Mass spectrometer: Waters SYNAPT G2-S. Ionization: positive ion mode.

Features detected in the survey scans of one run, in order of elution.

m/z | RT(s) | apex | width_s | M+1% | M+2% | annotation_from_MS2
133.0862 | 558 | 8.5e3 | 82 | - | - |
764.5223 | 558 | 8.4e3 | 43 | - | - |
825.5334 | 558 | 7.6e3 | 25 | - | - |
760.4761 | 558 | 7.5e3 | 43 | - | - |
177.1123 | 558 | 6.7e3 | 30 | - | - |
823.0544 | 558 | 4.9e3 | 30 | - | - |
827.5163 | 558 | 3.7e3 | 55 | - | - |
782.5679 | 563 | 4.1e5 | 43 | 45 | - |
808.5821 | 563 | 1.1e5 | 60 | 42 | - |
786.5991 | 563 | 9.2e4 | 48 | 45 | 28 | PC 36:2, C44H84NO8P [M+H]+
741.4741 | 563 | 2.8e4 | 14 | - | - |
708.4599 | 563 | 2.7e4 | 18 | 34 | - |
785.5005 | 563 | 2.4e4 | 14 | 63 | - |
395.3668 | 563 | 2.3e4 | 30 | 32 | - |
761.5869 | 563 | 1.9e4 | 65 | - | - |
803.5225 | 563 | 1.3e4 | 14 | - | - |
705.9801 | 563 | 1.2e4 | 23 | - | - |
829.5308 | 563 | 9.3e3 | 21 | 58 | 42 |
738.4601 | 563 | 8.8e3 | 21 | - | - |
621.3895 | 563 | 7.6e3 | 21 | - | - |
835.6649 | 563 | 5.3e3 | 74 | - | - |
712.4563 | 563 | 4.8e3 | 39 | - | - |
167.9940 | 563 | 4.3e3 | 39 | - | - |
744.5523 | 563 | 4.2e3 | 43 | - | - |
785.6508 | 563 | 4.0e3 | 39 | - | - |
670.4220 | 563 | 4.0e3 | 34 | - | - |
835.5195 | 563 | 3.7e3 | 35 | - | - |
147.1019 | 563 | 3.5e3 | 78 | - | - |
653.4220 | 567 | 4.3e4 | 14 | - | - |
697.4489 | 567 | 2.4e4 | 30 | - | - |
686.4454 | 567 | 2.3e4 | 21 | - | - |
759.4945 | 567 | 1.6e4 | 18 | 76 | - |
781.5054 | 567 | 1.5e4 | 21 | 72 | - |
683.9694 | 567 | 1.0e4 | 26 | - | - |
828.5431 | 567 | 8.7e3 | 51 | - | - |
695.4363 | 567 | 8.4e3 | 21 | - | - |
699.4422 | 567 | 6.3e3 | 34 | - | - |
792.4996 | 567 | 5.7e3 | 53 | 72 | 59 |
789.9963 | 567 | 5.6e3 | 43 | 102 | - |
694.9350 | 567 | 5.3e3 | 21 | - | - |
751.4829 | 567 | 5.1e3 | 64 | - | - |
692.4491 | 567 | 4.4e3 | 48 | - | - |
775.4842 | 567 | 4.1e3 | 51 | - | - |
668.4221 | 567 | 3.9e3 | 34 | - | - |
676.4235 | 567 | 3.8e3 | 39 | - | - |
751.4613 | 567 | 3.1e3 | 39 | - | - |
783.9969 | 567 | 2.8e3 | 34 | - | - |
524.3704 | 572 | 5.1e6 | 16 | 30 | - | LPC 18:0, C26H54NO7P [M+H]+
546.3519 | 572 | 6.9e5 | 16 | 25 | - |
184.0736 | 572 | 4.5e4 | 25 | - | - |
813.6829 | 572 | 1.6e4 | 57 | 62 | - |
787.6659 | 572 | 1.3e4 | 52 | 64 | - |
737.4777 | 572 | 1.3e4 | 26 | - | - |
815.6964 | 572 | 1.1e4 | 52 | 50 | - |
789.5082 | 572 | 9.9e3 | 35 | - | - |
814.5203 | 572 | 6.4e3 | 44 | - | - |
813.5162 | 572 | 4.6e3 | 107 | - | - |
664.4251 | 572 | 4.4e3 | 52 | - | - |
689.4469 | 572 | 3.1e3 | 51 | - | - |
812.6139 | 576 | 1.6e4 | 56 | 50 | - | C46H87NO8P+
715.4660 | 576 | 1.6e4 | 13 | - | - |
810.5242 | 576 | 9.8e3 | 25 | 72 | - |
701.4360 | 576 | 9.7e3 | 21 | - | - |
721.4564 | 576 | 9.2e3 | 34 | 65 | - |
689.5564 | 576 | 8.7e3 | 21 | - | - |
743.4740 | 576 | 8.0e3 | 21 | - | - |
733.4696 | 576 | 7.7e3 | 25 | - | - |
762.5914 | 576 | 7.4e3 | 55 | - | - |
784.4981 | 576 | 7.3e3 | 63 | 57 | - |
782.4857 | 576 | 7.1e3 | 39 | 80 | - |
762.4765 | 576 | 7.0e3 | 30 | - | - |
763.4921 | 576 | 6.7e3 | 43 | - | - |
718.4515 | 576 | 6.6e3 | 43 | - | - |
757.4812 | 576 | 6.6e3 | 35 | - | - |
750.4696 | 576 | 6.2e3 | 30 | - | - |
708.4483 | 576 | 6.2e3 | 21 | - | - |
836.5339 | 576 | 6.0e3 | 16 | - | - |
681.4381 | 576 | 5.8e3 | 34 | - | - |
709.4375 | 576 | 5.7e3 | 30 | - | - |
820.5828 | 576 | 5.5e3 | 39 | - | - |
754.4911 | 576 | 5.5e3 | 44 | - | - |
800.5106 | 576 | 5.4e3 | 55 | - | - |
749.4797 | 576 | 5.4e3 | 21 | - | - |
812.5197 | 576 | 5.4e3 | 93 | - | - |
799.5004 | 576 | 5.2e3 | 111 | - | - |
811.6658 | 576 | 5.2e3 | 51 | - | - |
740.4817 | 576 | 5.1e3 | 21 | - | - |
675.4203 | 576 | 5.0e3 | 55 | - | - |
809.6490 | 576 | 4.9e3 | 48 | - | - |
725.4633 | 576 | 4.9e3 | 35 | - | - |
748.4796 | 576 | 4.8e3 | 43 | - | - |
804.5029 | 576 | 4.8e3 | 51 | - | - |
682.4423 | 576 | 4.8e3 | 30 | - | - |
698.4305 | 576 | 4.8e3 | 34 | - | - |
780.5000 | 576 | 4.6e3 | 89 | - | - |
735.4585 | 576 | 4.6e3 | 84 | - | - |
767.4764 | 576 | 4.4e3 | 33 | - | - |
714.4570 | 576 | 4.4e3 | 46 | - | - |
776.5012 | 576 | 4.3e3 | 34 | - | - |
817.5382 | 576 | 4.0e3 | 21 | - | - |
